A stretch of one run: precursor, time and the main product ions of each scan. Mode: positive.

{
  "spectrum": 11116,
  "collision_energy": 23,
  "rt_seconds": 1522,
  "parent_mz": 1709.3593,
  "masses": [206.092,206.161,267.790,271.641,393.910,712.587,870.582,1492.370],
  "heights": [945,928,819,999,981,925,898,965]
}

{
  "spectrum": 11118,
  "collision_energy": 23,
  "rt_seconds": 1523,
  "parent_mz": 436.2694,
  "masses": [88.978,144.149,228.969,233.155,268.180,351.662],
  "heights": [532,311,999,334,334,317]
}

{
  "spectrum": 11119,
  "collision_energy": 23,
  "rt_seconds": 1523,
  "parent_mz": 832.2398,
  "masses": [93.013,216.081,221.084,239.095,281.051,299.062,355.070,359.029,415.037,427.273,429.088,650.965],
  "heights": [73,86,175,185,149,354,999,93,155,90,131,89]
}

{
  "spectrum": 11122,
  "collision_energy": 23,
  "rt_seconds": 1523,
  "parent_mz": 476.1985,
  "masses": [55.979,60.921,67.982,69.964,103.988,116.837],
  "heights": [957,999,832,842,996,916]
}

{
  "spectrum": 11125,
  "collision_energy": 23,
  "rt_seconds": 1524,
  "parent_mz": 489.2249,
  "masses": [79.979,88.978,98.105,146.048,176.832,202.089,228.964,358.847,410.857,489.225],
  "heights": [55,59,57,64,60,112,84,61,61,999]
}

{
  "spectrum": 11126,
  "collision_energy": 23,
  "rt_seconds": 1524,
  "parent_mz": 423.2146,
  "masses": [56.955,174.227,202.089,228.959,314.714,423.213],
  "heights": [54,54,99,64,53,999]
}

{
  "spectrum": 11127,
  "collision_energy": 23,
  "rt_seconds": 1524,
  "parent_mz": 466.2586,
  "masses": [70.895,100.936,139.038,182.963,222.221,228.961,228.976,297.302,394.006,407.065],
  "heights": [147,161,184,153,151,999,238,163,181,169]
}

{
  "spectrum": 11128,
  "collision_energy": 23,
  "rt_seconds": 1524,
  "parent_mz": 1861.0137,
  "masses": [172.816,202.078,228.964,231.081,331.057,346.579,387.602,776.601,858.935,1031.647,1790.878,1852.044],
  "heights": [162,999,213,174,178,165,191,214,184,181,201,183]
}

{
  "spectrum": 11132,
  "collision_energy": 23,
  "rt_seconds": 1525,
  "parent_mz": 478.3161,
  "masses": [163.848,172.180,202.078,228.963,276.314,278.923],
  "heights": [265,315,999,377,254,272]
}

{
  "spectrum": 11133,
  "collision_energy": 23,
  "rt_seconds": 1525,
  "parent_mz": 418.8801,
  "masses": [82.046,142.906,202.078,204.130,225.982,226.078,228.966,330.810,332.100,416.132],
  "heights": [198,207,999,203,199,201,565,215,237,234]
}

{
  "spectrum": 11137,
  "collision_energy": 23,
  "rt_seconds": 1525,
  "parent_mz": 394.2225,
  "masses": [53.020,63.026,200.779,202.078,203.040,220.897,297.791,357.163],
  "heights": [125,123,142,999,125,126,131,146]
}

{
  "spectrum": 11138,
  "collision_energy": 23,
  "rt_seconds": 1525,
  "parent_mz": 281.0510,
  "masses": [52.974,166.095,191.814,202.078,228.968,281.052],
  "heights": [213,190,168,999,340,858]
}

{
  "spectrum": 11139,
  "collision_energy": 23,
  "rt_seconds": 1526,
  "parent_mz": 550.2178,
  "masses": [87.982,92.894,131.157,179.016,202.078,228.968,249.303,262.197,269.876,277.259,321.759],
  "heights": [187,157,150,149,999,278,192,180,160,197,183]
}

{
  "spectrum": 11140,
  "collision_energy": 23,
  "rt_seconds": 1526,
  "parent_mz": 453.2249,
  "masses": [101.097,202.078,203.081,453.225],
  "heights": [160,999,312,963]
}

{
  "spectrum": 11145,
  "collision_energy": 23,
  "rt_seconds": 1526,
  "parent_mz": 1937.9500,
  "masses": [202.078,203.082,228.956,228.973,255.754,333.274,423.113,430.316,680.781,1080.189,1227.880,1463.291,1635.452,1877.108],
  "heights": [999,179,542,722,159,169,165,157,165,194,202,183,206,202]
}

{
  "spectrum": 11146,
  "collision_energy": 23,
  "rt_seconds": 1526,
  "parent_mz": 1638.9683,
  "masses": [195.584,202.078,267.399,298.054,324.050,362.502,393.631,575.490,770.803,977.058],
  "heights": [181,999,157,168,145,169,181,194,199,174]
}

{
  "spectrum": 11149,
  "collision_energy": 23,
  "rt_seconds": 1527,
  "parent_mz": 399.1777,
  "masses": [87.124,95.875,197.814,228.958,272.919,379.861,399.177],
  "heights": [21,21,21,27,20,22,999]
}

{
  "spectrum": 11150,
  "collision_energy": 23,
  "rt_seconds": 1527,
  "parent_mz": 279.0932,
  "masses": [52.899,66.932,85.018,185.844,279.093],
  "heights": [45,42,46,49,999]
}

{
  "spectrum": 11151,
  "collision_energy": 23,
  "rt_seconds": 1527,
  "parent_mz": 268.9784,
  "masses": [54.083,54.419,58.712,61.683,62.497,74.441,83.579,87.838,101.710,102.867,104.201,185.729,228.964],
  "heights": [486,372,434,369,458,411,356,427,353,375,378,422,999]
}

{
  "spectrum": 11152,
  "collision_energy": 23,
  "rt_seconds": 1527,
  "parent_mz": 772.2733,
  "masses": [80.948,90.100,101.100,321.179,540.675,572.632,733.605],
  "heights": [999,909,864,953,728,784,889]
}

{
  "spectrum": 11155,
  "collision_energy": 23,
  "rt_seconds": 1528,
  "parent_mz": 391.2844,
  "masses": [88.978,112.943,159.833,361.959],
  "heights": [999,961,983,887]
}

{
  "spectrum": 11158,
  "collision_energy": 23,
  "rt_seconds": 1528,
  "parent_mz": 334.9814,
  "masses": [70.888,70.977,111.867,115.118,124.142,179.156,205.024,207.226,228.963,271.042],
  "heights": [716,601,599,643,634,714,652,683,999,647]
}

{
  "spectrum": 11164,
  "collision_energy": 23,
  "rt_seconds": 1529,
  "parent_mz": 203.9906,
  "masses": [46.923,203.991],
  "heights": [159,999]
}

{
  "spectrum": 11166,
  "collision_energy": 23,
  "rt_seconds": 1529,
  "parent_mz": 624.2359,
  "masses": [82.058,99.946,247.745,314.217,421.479,509.666],
  "heights": [866,889,972,999,870,947]
}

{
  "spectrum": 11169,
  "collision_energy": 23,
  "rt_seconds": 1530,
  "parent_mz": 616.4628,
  "masses": [105.977,110.453,126.475,131.564,167.536,179.461,228.965,246.225,359.546],
  "heights": [712,670,816,762,726,753,723,755,999]
}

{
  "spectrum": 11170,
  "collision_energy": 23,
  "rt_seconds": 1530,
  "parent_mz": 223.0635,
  "masses": [50.914,137.014,202.089,207.032,223.064],
  "heights": [226,266,418,244,999]
}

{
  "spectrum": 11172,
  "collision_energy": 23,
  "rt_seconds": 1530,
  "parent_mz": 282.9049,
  "masses": [65.896,222.243,253.212,259.809,266.981],
  "heights": [880,907,999,807,951]
}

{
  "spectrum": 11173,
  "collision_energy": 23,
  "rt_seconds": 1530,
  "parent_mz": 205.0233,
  "masses": [88.978,205.023],
  "heights": [175,999]
}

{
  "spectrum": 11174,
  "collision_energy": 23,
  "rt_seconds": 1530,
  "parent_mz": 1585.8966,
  "masses": [162.787,228.965,259.134,283.488,318.471,392.942,497.156,1094.990],
  "heights": [151,999,131,135,134,124,151,154]
}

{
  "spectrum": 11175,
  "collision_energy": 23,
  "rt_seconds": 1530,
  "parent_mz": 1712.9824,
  "masses": [202.089,218.382,228.965,262.615,395.789,546.372,1024.556,1396.001,1696.637],
  "heights": [192,113,999,117,139,110,132,117,138]
}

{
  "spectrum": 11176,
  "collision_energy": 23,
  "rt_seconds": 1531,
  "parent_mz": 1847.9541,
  "masses": [162.895,174.520,174.791,202.089,210.496,308.354,342.840,599.772,616.602,742.929,1146.527,1802.844],
  "heights": [542,540,533,999,509,844,546,618,607,577,647,745]
}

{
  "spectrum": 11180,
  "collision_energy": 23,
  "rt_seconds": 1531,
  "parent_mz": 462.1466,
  "masses": [54.029,76.911,112.908,202.089,358.990],
  "heights": [496,522,491,999,596]
}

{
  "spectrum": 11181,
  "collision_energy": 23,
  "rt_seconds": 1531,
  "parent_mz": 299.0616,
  "masses": [72.979,80.076,125.154,133.955,225.127,228.962],
  "heights": [689,663,590,648,999,712]
}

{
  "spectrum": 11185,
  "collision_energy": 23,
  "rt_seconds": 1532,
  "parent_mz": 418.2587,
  "masses": [67.012,80.003,82.043,228.969,313.783,371.662],
  "heights": [767,762,808,999,798,672]
}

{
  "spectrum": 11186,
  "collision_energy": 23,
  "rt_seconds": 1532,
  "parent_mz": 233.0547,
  "masses": [80.958,88.978,228.008,233.053],
  "heights": [148,300,177,999]
}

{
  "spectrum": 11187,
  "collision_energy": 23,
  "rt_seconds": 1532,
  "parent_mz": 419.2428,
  "masses": [94.937,180.088,228.960,228.973,277.138,324.335,379.058],
  "heights": [659,721,999,892,697,726,740]
}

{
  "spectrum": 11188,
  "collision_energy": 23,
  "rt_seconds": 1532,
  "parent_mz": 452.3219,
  "masses": [80.013,84.908,86.087,88.978,228.962,242.734,445.295],
  "heights": [701,782,794,996,999,797,724]
}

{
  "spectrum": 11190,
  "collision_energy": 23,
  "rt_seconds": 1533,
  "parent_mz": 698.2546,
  "masses": [139.168,202.089,276.309,301.193,434.904,533.156,678.175],
  "heights": [518,999,498,604,575,605,495]
}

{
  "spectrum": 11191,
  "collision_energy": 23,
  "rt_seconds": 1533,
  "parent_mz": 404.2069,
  "masses": [56.957,57.036,170.069,228.966,244.842,379.363],
  "heights": [433,450,448,999,518,494]
}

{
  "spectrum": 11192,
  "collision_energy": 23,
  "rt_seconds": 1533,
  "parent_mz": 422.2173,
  "masses": [54.157,70.150,86.967,93.283,97.993,99.808,100.170,103.120,119.347,180.432,216.721,229.610,245.533],
  "heights": [883,910,999,912,890,878,959,882,831,883,787,806,980]
}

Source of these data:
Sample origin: Homo sapiens
Instrument: Thermo Orbitrap Exploris 240
Time: 24 hours post infection
Treatment: mock infection
Strain: HFF-hTERT fibroblasts
Material: cultured fibroblast cells
Run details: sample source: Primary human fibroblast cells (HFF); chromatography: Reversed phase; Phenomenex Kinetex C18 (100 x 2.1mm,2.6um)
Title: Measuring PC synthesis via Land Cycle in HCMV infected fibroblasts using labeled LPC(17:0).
